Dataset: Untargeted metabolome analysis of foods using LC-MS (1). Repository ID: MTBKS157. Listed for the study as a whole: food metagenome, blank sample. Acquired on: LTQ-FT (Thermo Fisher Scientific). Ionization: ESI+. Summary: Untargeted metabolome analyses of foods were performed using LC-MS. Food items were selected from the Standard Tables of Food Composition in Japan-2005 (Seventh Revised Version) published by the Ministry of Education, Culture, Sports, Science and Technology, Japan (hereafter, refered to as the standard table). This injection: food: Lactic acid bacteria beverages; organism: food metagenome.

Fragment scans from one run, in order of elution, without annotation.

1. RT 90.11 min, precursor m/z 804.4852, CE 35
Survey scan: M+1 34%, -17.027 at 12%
788.3177	100
787.3803	58
747.6520	6
743.1311	4
684.2179	14
595.1739	12
576.9122	4
549.0860	5
489.1351	6
463.5685	8
450.4991	6
445.8838	4
418.1912	17
398.1425	6
373.1481	17
369.2294	14
311.3714	5
269.1913	5

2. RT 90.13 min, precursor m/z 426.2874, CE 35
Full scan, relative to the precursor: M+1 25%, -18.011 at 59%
408.1586	100
384.9000	12
382.7420	34
366.3235	15
360.1124	16
341.1511	44
340.2284	24
339.1946	44
334.0628	8
324.3781	31
313.0326	7
260.0776	21
229.0962	8
209.1695	33

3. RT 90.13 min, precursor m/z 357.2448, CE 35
341.2849	100
323.0813	3
297.3484	4
253.0400	2
251.2568	36
247.1386	3
186.9281	2

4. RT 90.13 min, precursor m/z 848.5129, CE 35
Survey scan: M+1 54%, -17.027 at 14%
831.3834	100
813.5988	3
797.5419	5
784.6917	3
773.4800	9
743.1140	12
727.0674	7
645.1007	2
611.0978	8
593.2459	4
579.5906	7
567.3022	10
544.5116	6
487.1006	4
445.0151	3
415.4985	2
279.3031	5
251.2807	6

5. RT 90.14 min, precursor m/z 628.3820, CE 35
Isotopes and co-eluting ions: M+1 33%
611.2704	100
609.9930	3
523.3387	2
507.2004	9
391.4619	2

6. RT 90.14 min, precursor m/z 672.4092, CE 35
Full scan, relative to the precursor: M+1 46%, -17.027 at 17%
656.2230	100
654.8155	4
638.4770	7
633.1499	3
624.2911	2
613.0647	9
552.4402	10
550.3819	4
439.0492	7
422.7007	12
255.8528	3

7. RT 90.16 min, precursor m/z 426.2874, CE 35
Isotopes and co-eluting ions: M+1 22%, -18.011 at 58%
409.3934	60
408.0559	100
405.3215	10
398.0903	21
395.2311	17
391.0622	14
378.4331	11
377.1703	15
366.4162	22
365.2307	13
357.2087	9
352.3809	9
310.2239	16
304.0444	11
298.0766	10
229.0357	10
223.0849	9
196.0828	11

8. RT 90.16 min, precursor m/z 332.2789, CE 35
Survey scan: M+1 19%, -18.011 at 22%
315.0510	71
314.1934	100
279.2398	51
269.2585	7
264.7321	21
261.1667	10
241.2855	7
236.9797	8
228.7878	11
227.0550	16
221.2306	19
213.2124	36
209.1509	9
207.1361	6
204.0956	10
156.8822	5
140.8156	6
108.9932	13

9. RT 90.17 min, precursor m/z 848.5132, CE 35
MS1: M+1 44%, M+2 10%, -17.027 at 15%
831.4052	100
797.4908	3
787.9883	4
744.4145	14
743.1000	15
727.3039	8
725.5071	6
637.4066	3
636.7849	5
611.2376	7
577.0013	5
567.5773	6
507.3107	4
485.0129	4
463.3096	3
373.0967	7
313.3519	10
255.3210	7

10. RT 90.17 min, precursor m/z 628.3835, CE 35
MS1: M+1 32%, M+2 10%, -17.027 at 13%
611.2753	100
593.1108	2
507.1558	9
417.0563	5

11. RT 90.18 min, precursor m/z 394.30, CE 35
390.1255	24
384.1751	12
376.2443	100
359.3154	24
353.3344	18
349.2133	12
347.8910	84
345.0375	100
342.0363	11
341.3008	86
336.2981	9
327.3404	48
309.3363	29
295.2446	31
258.9671	10
149.1973	24
138.9626	37
123.0516	22

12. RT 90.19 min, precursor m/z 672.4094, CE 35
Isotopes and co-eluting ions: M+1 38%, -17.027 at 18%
655.4613	100
654.7912	20
653.3215	15
611.0312	4
549.0176	3
423.5018	3
309.1867	3
281.0302	3

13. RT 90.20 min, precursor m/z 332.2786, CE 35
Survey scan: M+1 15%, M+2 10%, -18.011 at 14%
315.1209	58
314.3868	36
308.9381	3
301.2260	5
296.9951	37
295.9979	14
287.2583	6
283.2796	15
279.3310	100
272.2621	17
267.0513	15
254.9659	8
221.2117	4
161.2031	8
157.0109	5

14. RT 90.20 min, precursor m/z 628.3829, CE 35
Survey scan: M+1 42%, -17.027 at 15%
611.3359	100
610.6962	6
507.9903	2
507.3099	9

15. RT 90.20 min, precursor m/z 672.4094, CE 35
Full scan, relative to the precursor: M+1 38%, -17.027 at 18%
656.3789	91
655.2924	100
650.1619	2
638.3629	4
612.3913	5
611.4749	3
552.2941	10
551.4268	4
525.6570	2
490.4768	2
418.1159	4
399.1024	2
374.1237	4

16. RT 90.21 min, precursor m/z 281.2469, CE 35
263.1487	100
253.2001	5
245.2536	57
239.2118	27
235.2868	6
223.1671	12
221.2372	10
219.1335	7
211.1987	4
196.9922	6
189.1818	4
183.0263	9
168.9632	13
166.8553	4
151.1557	7
147.1784	4
135.0854	4
109.0568	6

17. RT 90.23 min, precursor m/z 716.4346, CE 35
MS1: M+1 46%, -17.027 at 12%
699.9362	2
699.2482	100
655.1127	3
611.2263	2
595.3224	23
504.9842	3
444.9604	2
373.1605	4
353.3174	2
313.0320	4

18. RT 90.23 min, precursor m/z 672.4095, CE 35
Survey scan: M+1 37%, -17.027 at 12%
655.3004	100
653.7034	3
611.3696	3
595.4144	5
567.3090	4
551.3880	7
373.2389	6
353.1379	3

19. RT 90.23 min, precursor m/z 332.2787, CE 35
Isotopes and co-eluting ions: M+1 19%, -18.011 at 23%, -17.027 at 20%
315.1185	49
314.2563	82
312.0076	53
283.2937	34
279.3059	100
278.2665	20
273.1928	10
261.1740	23
255.3103	17
239.2909	57
203.2374	22
197.2133	11
170.8362	6
161.0496	5
113.0290	9

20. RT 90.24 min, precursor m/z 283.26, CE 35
274.3337	2
265.1570	100
247.2976	34
241.8030	3
237.1956	5
234.9773	2
225.2014	16
212.8592	6
207.2023	4
176.9208	3
151.1632	3
132.9430	5
120.9717	7
111.0706	3
108.8773	4

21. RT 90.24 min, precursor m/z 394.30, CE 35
359.1460	55
341.1722	41
278.2432	86
223.1855	51
179.0470	68
145.0064	100

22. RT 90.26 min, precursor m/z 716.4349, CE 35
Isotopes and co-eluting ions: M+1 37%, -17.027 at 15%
699.2455	100
611.3950	6
595.2615	11
417.0173	3
373.2514	6

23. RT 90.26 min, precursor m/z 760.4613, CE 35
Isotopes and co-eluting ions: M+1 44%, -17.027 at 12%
757.8415	3
743.3367	100
699.5183	3
637.4270	3
372.9528	7
309.2281	3
251.1830	6
225.0088	2

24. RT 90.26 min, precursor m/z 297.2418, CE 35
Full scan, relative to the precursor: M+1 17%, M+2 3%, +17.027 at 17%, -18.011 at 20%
280.2896	3
279.2361	100
261.2174	9
257.2034	2
251.1979	4
243.2551	3
239.1562	19
237.2631	4
225.0913	3
221.1734	3
203.1691	2
196.9568	3
185.2356	2
182.9536	2
123.0594	3

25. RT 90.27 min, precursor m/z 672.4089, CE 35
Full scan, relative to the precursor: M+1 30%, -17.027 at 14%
655.2924	100
551.3157	13
417.1667	3
373.2935	2
313.0496	2

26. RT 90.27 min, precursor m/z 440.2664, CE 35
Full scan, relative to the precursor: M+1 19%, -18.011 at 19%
425.1147	9
422.9935	12
422.1659	100
412.1812	19
409.2697	19
406.2801	6
405.3786	9
404.2071	7
394.1982	11
387.3587	7
375.1635	6
353.3918	13
339.3565	15
313.2347	7
310.0693	7
295.3465	11
254.0133	7
147.0758	10

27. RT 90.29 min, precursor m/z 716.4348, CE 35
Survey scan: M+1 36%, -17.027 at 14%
699.3807	100
681.1400	2
655.2300	4
611.3590	4
595.3915	19
507.2713	2
397.3917	3
373.2320	2
225.1673	3

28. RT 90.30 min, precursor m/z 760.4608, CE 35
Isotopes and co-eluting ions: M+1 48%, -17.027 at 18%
743.3481	100
741.9952	5
699.2409	8
639.2178	17
637.2383	2
595.4180	4
567.1420	2
445.3389	5
416.7021	2
373.1356	5
352.9226	2
295.3088	3

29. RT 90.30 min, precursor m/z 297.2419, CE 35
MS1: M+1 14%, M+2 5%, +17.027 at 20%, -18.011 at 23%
279.2274	100
261.2102	4
255.1905	3
243.0457	5
239.1479	19
223.2042	5
221.2531	4
210.9654	3
197.0329	5
182.9869	2
169.0721	2

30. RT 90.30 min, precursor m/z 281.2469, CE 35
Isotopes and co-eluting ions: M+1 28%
264.8899	3
263.2108	100
245.2175	37
239.0826	10
235.1913	2
225.2801	3
223.2627	3
221.0787	5
211.1635	4
205.1349	8
197.0092	5
185.0434	3
183.1750	4
179.1049	4
175.0931	5
150.9921	5
138.9493	5
137.1316	3

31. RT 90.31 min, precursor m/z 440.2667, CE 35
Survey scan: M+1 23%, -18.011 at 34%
422.1575	100
421.2867	30
404.6823	24
403.0746	15
386.7971	16
369.2674	13
346.1822	10
339.1684	32
337.1104	16
335.3497	11
322.2583	14
297.0438	12
281.2099	11
277.0995	19
271.8462	13
245.2923	10
185.0529	28
134.9956	12

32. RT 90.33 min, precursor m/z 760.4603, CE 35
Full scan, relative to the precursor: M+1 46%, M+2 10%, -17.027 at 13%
743.3520	100
699.2985	5
655.1370	3
639.2244	16
549.1353	2
419.0596	2
416.8251	3
373.1812	6

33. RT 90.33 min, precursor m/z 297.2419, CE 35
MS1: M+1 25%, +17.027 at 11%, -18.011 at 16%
279.1544	100
261.1441	7
257.0740	2
255.3107	3
251.2319	2
243.0350	5
239.1548	25
237.2144	7
221.2396	2
211.1284	2
197.0462	3

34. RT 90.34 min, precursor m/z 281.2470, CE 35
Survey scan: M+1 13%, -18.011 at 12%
263.1579	100
239.1411	11
225.2228	6
223.2043	4
221.2408	4
211.1017	4
207.1083	3
197.0584	7
193.1720	6
184.9972	4
183.0762	5
178.9576	3
161.1209	5
154.9825	3
149.1468	4
147.0192	4
143.0696	3
135.0864	4

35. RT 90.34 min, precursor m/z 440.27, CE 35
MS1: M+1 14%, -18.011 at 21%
423.2603	31
422.0356	100
408.9489	15
404.9697	11
394.3892	9
369.8255	19
353.3206	36
346.8766	12
339.1748	43
323.1838	11
280.9832	10
260.0382	9
225.0339	18
195.2046	11
187.0483	16
159.0523	19
153.0564	16
140.0613	12

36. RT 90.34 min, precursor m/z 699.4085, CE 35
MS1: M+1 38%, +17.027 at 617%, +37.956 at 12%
681.4371	62
653.3257	6
611.1883	5
595.3019	100
593.1885	5
532.8649	11
507.2723	7
471.1362	10
467.6863	6
439.6629	5
417.1062	20
373.2758	15
359.2054	6
357.1510	11
339.2229	9
328.9954	6
270.7663	7
224.9362	8

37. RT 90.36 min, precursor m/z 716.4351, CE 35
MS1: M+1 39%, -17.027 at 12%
700.3305	57
699.2625	100
611.1995	2
596.2903	8
595.1598	16
505.1946	3
416.9156	3
374.2072	3
373.2014	6

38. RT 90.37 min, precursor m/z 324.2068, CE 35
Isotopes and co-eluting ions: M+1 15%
268.1539	100
212.1374	3

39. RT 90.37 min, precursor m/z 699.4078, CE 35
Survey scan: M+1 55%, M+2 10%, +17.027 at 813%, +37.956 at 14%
680.7023	40
663.8092	16
653.6616	13
625.5645	6
595.3021	100
583.2852	8
551.1250	11
536.9791	9
439.9529	10
417.1888	40
403.0198	12
385.1072	37
373.3757	39
367.1460	12
313.2888	12
308.9086	26
251.0177	16
225.0371	8

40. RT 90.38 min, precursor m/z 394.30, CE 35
377.2974	7
376.1564	100
366.3507	8
348.3861	19
345.3965	23
340.9159	12
335.2777	12
330.1914	4
278.0224	12
264.1827	8
219.2495	6
121.0473	13

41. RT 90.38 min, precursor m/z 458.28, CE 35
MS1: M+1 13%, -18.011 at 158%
441.1585	19
440.5092	100
427.3150	69
426.3014	9
423.2161	11
416.7599	13
412.2237	18
399.7681	14
394.3285	11
381.0227	11
323.2693	12
312.8991	15
277.0488	11
253.2965	12
221.9308	10
207.1836	25
205.9556	11
165.1546	12

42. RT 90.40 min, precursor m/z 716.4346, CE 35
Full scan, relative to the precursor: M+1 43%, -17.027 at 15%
700.2762	75
699.2133	100
655.7288	3
611.2518	6
596.3179	8
595.1481	17
551.2712	2
507.2365	2
480.0857	3
373.4037	4
322.9938	2
309.0619	4
225.1009	2
187.0452	3

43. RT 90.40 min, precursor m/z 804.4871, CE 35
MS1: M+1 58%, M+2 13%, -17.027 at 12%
787.3721	100
772.3350	3
743.0971	3
689.1979	2
683.4891	20
637.4249	3
611.1869	2
549.2748	2
507.3187	2
491.3334	3
445.3508	4
417.0532	6
341.3033	2
295.1243	3

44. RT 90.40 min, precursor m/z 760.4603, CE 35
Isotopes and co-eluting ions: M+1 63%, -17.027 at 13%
744.9638	2
744.1652	100
725.3458	3
698.3179	3
672.5612	5
640.5533	6
639.3245	10
629.1902	2
531.2944	3
399.6765	3
374.4486	5
354.8474	5

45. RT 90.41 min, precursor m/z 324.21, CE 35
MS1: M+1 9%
268.2136	100
212.1120	2

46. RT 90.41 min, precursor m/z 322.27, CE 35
307.0458	5
305.2717	42
304.2404	100
291.1624	10
281.3263	17
265.1813	8
263.2627	56
262.1499	11
255.2195	28
238.1314	14
234.2335	8
189.1430	6
187.1591	13
182.9510	21
181.0939	7
151.9692	13
142.9484	6
109.0049	5

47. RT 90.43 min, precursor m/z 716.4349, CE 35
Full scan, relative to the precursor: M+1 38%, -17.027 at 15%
700.3022	52
699.2755	100
681.7336	3
656.2589	3
655.2305	2
611.0809	2
596.2712	4
595.2755	21
417.2619	2
374.3170	3
373.3540	4
357.3903	2

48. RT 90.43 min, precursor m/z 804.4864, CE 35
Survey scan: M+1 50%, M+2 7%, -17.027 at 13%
787.9174	6
787.3166	100
743.6251	5
724.9808	4
699.6010	4
637.9425	4
636.8794	3
595.3040	5
593.3102	5
551.1116	6
549.2531	4
533.0517	4
516.5020	5
441.1891	3
373.1213	6
357.0707	5
313.2429	5
269.1418	3

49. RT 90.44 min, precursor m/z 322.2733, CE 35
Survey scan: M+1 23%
294.0062	42
292.0094	38
291.2991	97
287.2498	37
273.0858	68
265.2185	74
263.3051	23
260.2053	27
254.8499	54
242.9219	22
241.2787	90
221.1017	54
220.1788	28
180.0489	20
171.0572	100
157.0886	23

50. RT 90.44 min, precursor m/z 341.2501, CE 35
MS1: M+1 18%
325.2178	100
307.2550	5

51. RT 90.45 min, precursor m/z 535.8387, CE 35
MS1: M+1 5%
518.3011	28
517.3674	41
502.7206	8
499.3292	10
494.4485	12
487.0076	8
463.4426	6
441.2790	8
434.6538	7
429.3848	10
398.2846	9
384.9788	25
355.3282	100
343.2463	15
342.3599	11
332.2839	7
264.9517	10
263.2719	13

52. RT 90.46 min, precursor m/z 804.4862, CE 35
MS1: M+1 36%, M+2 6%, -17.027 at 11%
787.2672	100
743.4443	7
699.3310	11
683.4501	23
669.3611	3
664.7373	5
637.5457	3
621.6496	4
511.2742	5
487.4666	3
401.4153	3
373.1564	10
355.4147	3
353.8491	4
251.2602	6

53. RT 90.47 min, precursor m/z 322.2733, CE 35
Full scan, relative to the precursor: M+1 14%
312.7579	70
281.2323	100
268.2347	24
262.8453	35
241.0806	23
238.1343	35
233.8904	13
225.0988	38
223.7468	65
209.1827	28
161.1307	44
129.8727	18

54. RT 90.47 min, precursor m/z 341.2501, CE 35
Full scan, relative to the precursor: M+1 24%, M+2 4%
323.2472	100
305.1421	3
299.3250	2
247.2808	4
187.0952	2
172.9465	2
169.0745	2

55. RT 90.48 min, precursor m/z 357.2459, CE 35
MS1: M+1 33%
341.2732	100
328.2592	4
323.1652	6
285.1527	10
265.1416	11
249.2846	2
247.3021	5
233.2331	3
230.1161	4
190.9477	2
122.9227	2

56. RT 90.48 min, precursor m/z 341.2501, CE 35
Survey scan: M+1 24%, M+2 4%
325.2681	100
307.1934	8
301.2911	5
160.9928	2

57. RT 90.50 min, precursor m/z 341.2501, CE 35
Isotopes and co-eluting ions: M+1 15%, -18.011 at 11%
323.3477	100
305.3245	3
247.0903	3
223.1403	2
187.1312	3
173.0780	2
143.0175	3

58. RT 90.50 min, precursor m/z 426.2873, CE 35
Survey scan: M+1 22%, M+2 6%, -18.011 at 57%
409.3344	21
408.1896	100
390.2506	7
385.3725	5
377.3848	4
373.1700	7
365.2015	5
357.6613	4
339.2643	6
335.7366	6
331.8683	8
328.4080	4
290.0702	4
281.2766	15
273.0573	5
231.1693	4
195.0441	5
168.9554	7

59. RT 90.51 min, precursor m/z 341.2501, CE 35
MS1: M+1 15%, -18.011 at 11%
325.2094	100
312.1397	3
306.7466	3
301.1916	10
137.0493	5

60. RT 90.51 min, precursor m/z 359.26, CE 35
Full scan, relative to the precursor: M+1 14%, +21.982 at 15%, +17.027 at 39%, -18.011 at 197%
342.0830	2
341.3721	100
328.1945	3
323.2520	2
315.0661	2
299.3297	3
271.1458	2
251.3003	29
187.0538	2

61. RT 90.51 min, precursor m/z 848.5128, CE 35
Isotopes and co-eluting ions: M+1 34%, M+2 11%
831.2437	100
787.4444	7
743.4897	23
738.4203	3
727.3499	23
725.3467	6
699.5754	3
621.5309	4
611.0911	6
595.4576	2
549.2775	3
535.3030	4
531.4357	14
442.7311	16
373.2709	9
353.0147	5
265.2714	9
241.1547	3

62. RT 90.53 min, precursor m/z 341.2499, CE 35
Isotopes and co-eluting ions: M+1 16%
323.2663	100
313.2613	3
305.2499	7
247.2371	2
169.0698	3
135.1016	2

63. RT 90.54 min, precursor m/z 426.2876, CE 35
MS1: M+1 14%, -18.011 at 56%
408.2940	100
407.2924	72
406.2426	45
360.7218	36
359.1772	35
352.3357	20
339.2864	50
292.2346	15
271.0240	14
248.1107	37
247.1516	28
217.0675	8
211.1221	54
195.0570	15
173.0236	22

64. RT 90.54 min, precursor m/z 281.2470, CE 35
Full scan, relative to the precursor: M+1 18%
272.8969	2
265.2151	6
264.2726	100
247.2149	4
241.1284	3
240.1226	6
225.1075	2
224.1200	4
222.0855	5
212.1110	6
208.2296	9
197.9124	6
177.1915	2
172.0472	2
154.0443	2

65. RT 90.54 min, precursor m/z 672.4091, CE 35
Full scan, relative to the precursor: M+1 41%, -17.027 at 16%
656.2894	100
655.2842	11
654.3788	4
637.0501	5
624.1758	9
613.9861	4
612.2452	10
568.3040	11
552.3275	14
551.4303	8
508.6510	10
497.5876	6
491.7100	3
464.1104	5
417.9426	3
402.4606	5
367.1662	5
314.0078	4

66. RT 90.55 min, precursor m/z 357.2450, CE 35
341.2950	100
323.3734	3
315.2996	5
289.0610	2
265.2033	11
251.2881	30
247.2317	7
211.1158	2
187.0587	3

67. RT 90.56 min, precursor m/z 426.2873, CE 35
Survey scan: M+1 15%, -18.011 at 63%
411.2962	8
409.2353	6
408.2606	100
394.8588	14
391.2522	9
390.2604	17
387.8870	9
377.2731	5
368.3266	5
365.3789	6
363.4181	12
360.2359	9
357.3788	10
295.2824	5
291.3188	12
281.0873	15
265.2958	16
144.0140	9

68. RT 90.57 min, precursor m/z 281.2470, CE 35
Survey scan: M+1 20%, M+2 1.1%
265.2195	5
264.1827	100
251.2451	2
246.1934	17
241.1639	2
240.1033	3
226.1631	4
212.1102	4
211.2542	2
207.9006	3
198.1728	4
196.7726	2
186.1587	3
184.1154	4
183.2361	3

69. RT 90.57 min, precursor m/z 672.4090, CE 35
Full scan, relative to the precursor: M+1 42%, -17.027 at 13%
656.3474	100
655.2149	84
637.3134	2
611.3680	3
568.5677	2
552.3461	13
551.4343	9
549.2166	2
507.2690	3
418.2612	2
401.3476	2
374.2758	3
373.1511	4
357.2888	3
222.2058	2

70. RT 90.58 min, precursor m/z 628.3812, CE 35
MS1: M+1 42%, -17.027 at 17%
611.2109	100
607.4428	2
523.0594	2
507.1356	10
373.4192	3

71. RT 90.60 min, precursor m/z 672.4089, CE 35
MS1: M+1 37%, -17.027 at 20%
655.2304	100
611.2831	5
551.4061	17
550.7986	3
417.0354	2
373.1659	4

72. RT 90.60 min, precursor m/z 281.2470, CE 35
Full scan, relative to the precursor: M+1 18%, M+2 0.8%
273.8133	4
269.7347	3
264.2459	100
247.1354	2
240.9148	5
233.0684	2
220.1605	2
211.9787	8
204.0002	2
199.8916	4
198.1285	3
196.9092	2
193.9252	4
184.0507	3
156.1136	2
154.8458	2

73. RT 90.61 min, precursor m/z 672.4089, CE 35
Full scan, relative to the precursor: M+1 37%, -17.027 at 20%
656.2568	100
655.3162	76
654.7071	5
638.2936	2
552.3090	14
551.2633	12
550.1040	3
374.3041	3
373.2756	2

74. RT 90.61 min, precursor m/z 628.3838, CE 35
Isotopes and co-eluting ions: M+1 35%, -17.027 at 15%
611.2686	100
609.5400	2
593.0624	3
507.2981	13
417.0613	3
